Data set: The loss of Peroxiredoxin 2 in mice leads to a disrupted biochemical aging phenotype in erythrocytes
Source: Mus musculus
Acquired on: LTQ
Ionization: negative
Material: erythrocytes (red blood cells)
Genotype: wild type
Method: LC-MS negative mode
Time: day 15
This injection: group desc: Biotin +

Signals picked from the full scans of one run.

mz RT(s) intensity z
417.2 205 1.7e3 -
308.6 205 1.2e3 -
266.4 205 1.4e3 -
516.6 205 1.1e3 -
267.4 205 1.1e3 -
476.5 205 9.9e2 -
460.2 206 1.5e3 -
274.9 206 2.0e3 -
224.3 206 1.2e3 -
280.5 206 1.1e3 -
315.2 206 1.1e3 -
411.0 206 1.0e3 -
523.2 206 1.0e3 -
622.4 206 9.7e2 -
363.7 207 1.3e3 -
237.1 207 1.2e3 -
432.1 207 8.4e3 1
378.9 207 1.5e3 -
345.4 207 9.8e2 -
120.3 208 2.7e3 -
268.2 208 9.6e2 -
240.2 208 1.2e3 -
505.5 208 9.7e2 -
154.2 209 2.0e3 -
500.4 209 1.1e3 -
519.3 209 1.1e3 -
164.1 209 1.1e4 -
492.2 209 1.6e3 -
192.2 209 1.5e3 -
149.1 210 9.3e3 -
314.8 210 1.5e3 -
265.1 210 1.3e3 -
370.4 210 1.1e3 -
419.8 210 9.6e2 -
418.4 210 1.7e3 -
328.0 210 1.5e3 -
392.6 210 1.0e3 -
517.9 211 1.1e3 -
333.7 211 2.8e3 -
372.7 211 2.0e3 -
